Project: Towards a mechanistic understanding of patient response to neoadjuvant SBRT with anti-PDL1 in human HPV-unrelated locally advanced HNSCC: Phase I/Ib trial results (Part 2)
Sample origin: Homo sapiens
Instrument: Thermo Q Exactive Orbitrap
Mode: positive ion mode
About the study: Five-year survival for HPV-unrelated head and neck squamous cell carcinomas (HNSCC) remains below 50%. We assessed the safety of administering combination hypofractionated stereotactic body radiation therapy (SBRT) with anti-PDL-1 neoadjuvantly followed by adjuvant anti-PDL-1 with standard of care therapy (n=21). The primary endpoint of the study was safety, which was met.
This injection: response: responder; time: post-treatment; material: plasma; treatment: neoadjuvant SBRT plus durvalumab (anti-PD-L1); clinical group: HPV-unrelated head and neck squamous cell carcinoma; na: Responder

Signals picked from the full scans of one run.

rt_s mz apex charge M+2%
113 132.055 8.0e4 - -
113 223.169 7.9e4 - -
113 194.154 7.3e4 - -
113 137.987 6.6e4 - -
113 317.068 6.2e4 - -
113 207.159 6.0e4 - -
113 224.011 5.6e4 - -
113 130.533 5.1e4 - -
113 461.180 4.8e4 - -
113 98.512 4.8e5 - -
113 98.984 4.6e5 - -
113 90.507 4.5e5 - -
113 197.018 4.0e5 - -
113 140.011 3.8e5 - -
113 208.073 3.1e5 - -
113 198.017 3.1e5 - -
113 81.045 2.7e5 - -
113 89.507 2.6e5 - -
113 217.033 2.5e5 - -
113 174.957 2.5e5 - -
113 110.522 2.1e5 - -
113 367.209 2.0e5 - -
113 132.035 1.9e5 - -
113 520.339 1.8e5 - -
113 88.112 1.4e5 - -
113 176.071 1.2e5 - -
113 213.983 1.1e5 - -
113 238.039 1.1e5 - -
113 546.353 1.1e5 - -
113 218.030 9.0e4 - -
113 353.135 8.9e4 - -
113 158.992 8.0e4 - -
113 767.349 7.9e4 - -
113 133.033 7.6e4 - -
113 108.067 7.0e4 - -
113 760.639 6.4e4 - -
113 181.122 5.3e4 - -
113 184.073 2.6e5 - -
113 207.017 2.0e5 - -
113 208.015 1.8e5 - -
113 269.136 1.6e5 - -
113 318.657 1.5e5 - -
113 478.207 1.4e5 - -
113 185.115 1.4e5 - -
113 390.148 1.4e5 - -
113 492.186 1.3e5 - -
113 207.101 1.2e5 - -
113 247.154 1.1e5 - -
113 212.164 8.7e4 - -
113 151.075 7.7e4 - -
113 85.078 6.4e4 - -
113 599.263 6.0e4 - -
113 125.529 6.0e4 - -
113 598.264 5.9e4 - -
113 171.138 5.8e4 - -
113 165.983 5.3e4 - -
113 182.018 5.0e4 - -
113 184.068 4.4e4 - -
113 104.105 4.3e4 - -
114 297.146 3.9e5 - -
114 317.659 3.2e5 2 -
114 225.112 8.9e4 - -
114 589.235 5.6e4 - -
114 295.648 5.2e4 - -
114 626.353 3.7e5 1 -
114 313.162 2.5e5 - -
114 336.238 1.2e5 - -
114 115.086 1.2e5 - -
114 130.522 1.1e5 - -
114 116.524 9.3e4 - -
114 136.062 7.4e4 - -
114 475.159 7.1e4 - -
114 219.976 6.4e4 - -
114 150.996 6.1e4 - -
114 590.233 6.0e4 - -
114 432.310 3.7e4 - -
114 301.284 3.0e5 - -
114 643.379 2.9e5 1 -
114 264.268 2.4e5 - -
114 308.206 1.3e5 - -
114 450.321 1.1e5 - -
114 429.152 9.5e4 - -
114 139.112 8.4e4 - -
114 400.763 7.0e4 - -
114 448.113 6.4e4 - -
114 588.235 6.0e4 - -
114 180.159 4.7e4 - -
114 151.097 4.1e4 - -
114 101.071 4.5e5 - -
114 342.263 3.6e5 1 -
114 290.268 2.8e5 - -
114 499.348 2.0e5 - -
114 302.214 1.7e5 - -
114 524.671 1.3e5 - -
114 318.300 1.2e5 - -
114 306.151 9.8e4 - -
114 285.289 9.4e4 - -
114 401.263 8.9e4 - -
114 205.122 7.5e4 - -
114 305.159 6.2e4 - -
114 157.122 5.5e4 - -
114 733.556 5.5e4 - -
114 123.964 5.3e4 - -
114 240.232 5.0e4 - -
114 311.661 4.8e4 - -
114 109.101 3.6e4 - -
115 191.106 3.4e5 1 -
115 183.078 3.3e5 - -
115 363.217 3.0e5 1 -
115 105.042 1.8e5 - -
115 95.060 1.6e5 - -
115 412.290 1.4e5 - -
115 102.066 1.3e5 - -
115 456.316 1.1e5 - -
115 272.258 8.3e4 - -
115 111.040 6.2e4 - -
115 171.100 6.2e4 - -
115 510.354 5.3e4 - -
115 205.086 4.4e4 - -
115 114.516 3.6e4 - -
115 418.102 5.0e5 - -
115 738.390 4.3e5 - -
115 878.499 3.5e5 1 16
115 399.141 2.6e5 - -
115 856.517 2.5e5 1 -
115 419.100 2.5e5 - -
115 69.070 1.6e5 - -
115 415.104 1.6e5 - -
115 410.102 1.5e5 - -
115 367.194 1.4e5 - -
115 112.520 1.4e5 - -
115 765.328 1.2e5 - -
115 325.164 1.2e5 - -
115 225.159 1.1e5 - -
115 104.959 1.1e5 - -
115 454.079 8.4e4 - -
115 219.159 7.9e4 - -
115 710.294 7.6e4 - -
115 813.618 6.5e4 - -
115 404.227 6.3e4 - -
115 133.960 4.8e4 - -
115 459.164 9.0e4 - -
115 405.149 6.3e4 - -
116 291.180 3.3e5 - -
116 142.123 1.9e5 - -
116 368.279 1.4e5 - -
116 476.191 9.1e4 - -
116 356.279 8.9e4 - -
116 372.201 8.6e4 - -
116 98.079 7.8e4 - -
116 129.958 5.7e4 - -
116 706.585 5.4e4 - -
116 799.668 4.7e4 - -
116 182.012 4.4e4 - -
116 733.613 4.2e4 - -
116 226.180 4.4e5 1 -
116 244.190 3.8e5 - -
116 344.279 2.5e5 - -
116 129.127 2.1e5 - -
116 251.127 2.0e5 - -
116 381.167 1.9e5 - -
116 255.206 1.5e5 - -
116 160.996 1.5e5 - -
116 121.966 1.1e5 - -
116 155.107 9.6e4 - -
116 113.517 8.0e4 - -
116 812.671 7.7e4 - -
116 223.132 7.7e4 - -
116 137.096 7.7e4 - -
116 211.132 7.5e4 - -
116 462.196 6.2e4 - -
116 106.957 5.8e4 - -
116 289.641 5.8e4 - -
116 200.164 5.7e4 - -
116 466.315 5.4e4 - -
116 717.590 5.1e4 - -
116 832.583 5.0e4 - -
116 466.264 4.0e4 - -
116 195.138 3.2e4 - -
116 139.075 3.2e4 - -
116 544.337 1.7e5 1 -
116 759.635 1.1e5 - -
116 347.206 9.4e4 - -
116 83.080 4.6e4 - -
117 541.224 3.3e5 - -
117 705.581 2.4e5 - -
117 519.243 1.0e5 - -
117 198.149 1.0e5 - -
117 343.787 9.0e4 - -
117 646.436 6.5e4 - -
117 229.143 6.4e4 - -
117 448.305 6.4e4 - -
117 214.253 5.5e4 - -
117 725.556 5.1e4 - -
117 364.232 4.9e4 - -
117 449.308 3.6e4 - -
117 375.201 4.8e4 - -
117 158.998 3.7e5 - -
117 370.295 2.3e5 1 -
117 731.605 2.3e5 1 -
117 476.144 1.8e5 1 -
117 785.652 1.6e5 1 -
117 689.558 1.4e5 - -
117 258.590 1.4e5 - -
117 729.590 1.3e5 1 -
117 177.091 1.3e5 - -
117 445.185 1.2e5 - -
117 457.183 1.2e5 - -
117 416.163 1.1e5 - -
117 290.139 1.1e5 - -
117 111.044 1.1e5 - -
117 766.573 9.5e4 1 -
117 352.291 9.1e4 2 -
117 734.568 9.0e4 1 -
117 392.227 9.0e4 - -
117 131.962 8.5e4 - -
117 732.553 8.0e4 - -
117 238.576 6.4e4 - -
117 768.553 6.4e4 - -
117 768.588 6.3e4 1 -
117 558.384 6.0e4 - -
117 742.573 5.8e4 - -
117 757.621 5.1e4 - -
117 809.652 5.0e4 - -
117 676.546 4.6e4 - -
117 772.584 4.0e4 - -
117 730.537 3.9e4 - -
117 235.132 3.8e4 - -
117 102.074 3.7e4 - -
117 83.123 3.6e4 - -
117 746.569 3.2e4 - -
117 773.652 3.1e4 - -
117 540.365 2.9e4 - -
117 133.101 2.9e4 - -
117 744.552 2.8e4 - -
117 228.268 2.7e4 - -
118 784.584 4.8e5 1 -
118 806.569 4.1e5 1 -
118 782.569 3.7e5 1 -
118 273.169 2.6e5 - -
118 810.600 2.5e5 1 -
118 701.558 2.3e5 1 -
118 343.285 1.9e5 - -
118 811.667 1.6e5 - -
118 186.131 1.5e5 - -
118 302.305 1.5e5 - -
118 462.211 1.4e5 - -
118 812.614 1.2e5 - -
118 809.587 1.1e5 - -
118 470.331 1.1e5 - -
118 914.559 1.1e5 - -
118 475.146 1.1e5 - -
118 514.358 1.0e5 - -
118 426.305 9.5e4 - -
118 756.553 9.3e4 1 -
118 813.682 9.1e4 - -
118 197.165 7.8e4 - -
118 448.232 7.7e4 - -
118 443.169 7.4e4 - -
118 213.196 7.0e4 - -
118 256.190 6.7e4 - -
118 148.987 5.8e4 - -
118 834.598 5.2e4 - -
118 425.235 4.8e4 - -
118 160.043 4.4e4 - -
118 936.541 4.0e4 - -
118 227.200 4.0e4 - -
118 151.075 3.3e4 - -
118 746.603 2.5e4 - -
118 233.914 1.8e4 - -
118 257.174 1.9e5 - -
118 275.185 1.8e5 - -
118 345.190 3.9e4 - -
118 297.167 4.2e4 - -
118 181.086 3.8e4 - -
118 310.154 3.2e4 - -
119 343.295 2.1e5 1 -
119 300.289 4.5e4 - -
119 223.096 4.5e4 - -
119 240.231 2.7e4 - -
119 294.227 2.0e4 - -
119 389.216 1.9e4 - -
119 804.551 1.9e4 - -
119 808.583 1.9e5 - -
119 214.180 9.8e4 - -
119 372.310 9.4e4 - -
119 423.288 6.7e4 - -
119 422.326 6.6e4 - -
119 85.067 6.2e4 - -
119 193.122 5.0e4 - -
119 794.605 4.5e4 - -
119 446.238 4.0e4 - -
119 227.164 3.9e4 - -
119 209.153 3.3e4 - -
119 796.619 3.1e4 - -
119 169.122 2.5e4 - -
119 144.932 2.3e4 - -
119 750.542 2.3e4 - -
119 311.221 1.7e4 - -
119 144.937 1.6e4 - -
119 828.551 1.6e4 - -
119 282.278 1.4e4 - -
119 547.274 4.8e5 1 5
119 304.299 4.1e5 1 -
119 592.332 1.4e5 - -
119 616.427 2.8e4 - -
119 125.096 2.7e4 - -
119 796.584 2.6e4 1 -
119 277.200 2.3e4 - -
119 790.621 2.3e4 - -
119 184.068 2.2e4 - -
119 136.112 1.9e4 - -
119 181.122 1.4e4 - -
120 156.138 1.1e5 - -
120 85.061 1.7e4 - -
120 331.247 2.7e5 1 -
120 295.226 1.4e5 1 -
120 480.344 1.4e5 - -
120 398.326 1.1e5 - -
120 258.279 1.0e5 - -
120 352.224 4.7e4 - -
120 412.320 4.4e4 - -
120 277.128 4.3e4 - -
120 572.399 3.5e4 - -
120 833.587 2.5e4 - -
120 185.165 2.4e4 - -
120 83.123 2.1e4 - -
120 199.169 2.1e4 - -
120 155.143 1.8e4 - -
120 144.934 1.7e4 - -
120 203.091 1.4e4 - -
120 313.237 2.5e5 1 -
120 403.232 1.0e5 - -
120 353.229 7.5e4 - -
120 256.299 4.7e4 1 -
120 425.214 1.9e4 - -
121 447.258 5.1e5 1 -
121 469.240 4.1e5 1 -
121 424.341 2.2e5 1 -
121 429.248 1.1e5 1 -
121 492.316 9.7e4 - -
121 272.258 4.6e4 - -
121 136.022 1.8e4 - -
122 228.195 2.8e5 1 -
122 622.343 1.0e5 - -
122 627.298 5.4e4 1 -
122 250.177 2.0e4 - -
122 90.507 1.7e4 - -
122 211.169 1.2e4 - -
122 718.594 5.9e3 - -
122 575.305 4.3e5 1 -
122 597.287 3.7e5 1 -
122 400.342 1.4e5 1 -
122 526.264 4.6e4 - -
122 463.232 2.5e4 - -
122 836.614 1.8e4 - -
122 233.110 1.7e4 - -
123 167.086 9.9e4 - -
123 332.331 7.3e4 1 -
123 378.240 1.6e4 - -
123 467.347 1.4e4 - -
123 511.359 6.4e3 - -
123 774.656 4.9e3 - -
123 433.314 4.9e3 - -
123 426.357 1.3e5 1 -
123 279.093 4.5e4 - -
123 283.237 1.7e4 - -
124 84.066 7.9e3 - -
124 540.365 7.4e3 - -
124 450.320 8.7e4 1 -
124 331.247 3.9e4 - -
124 589.301 3.0e4 - -
124 251.127 7.5e4 - -
124 591.317 7.2e4 - -
124 650.374 7.1e4 - -
125 326.378 1.1e4 - -
125 194.154 9.1e3 - -
126 158.154 2.0e5 - -
126 209.153 7.2e4 1 -
126 371.326 3.0e4 - -
126 848.520 1.1e4 - -
126 297.133 4.6e3 - -
126 460.269 3.7e4 1 -
126 281.138 1.7e4 - -
126 241.227 8.6e3 - -
126 818.604 4.8e3 - -
127 415.211 3.8e5 1 -
127 432.237 2.8e5 1 -
127 437.193 1.0e5 1 -
127 286.143 5.3e4 1 -
127 299.148 1.5e4 - -
127 135.080 1.4e4 - -
127 453.166 2.5e4 - -
128 811.408 3.7e4 - -
128 225.195 2.4e4 - -
128 284.330 1.3e4 - -
128 197.165 3.8e5 1 -
129 113.071 8.2e4 - -
129 417.217 1.6e4 - -
129 845.493 7.6e3 - -
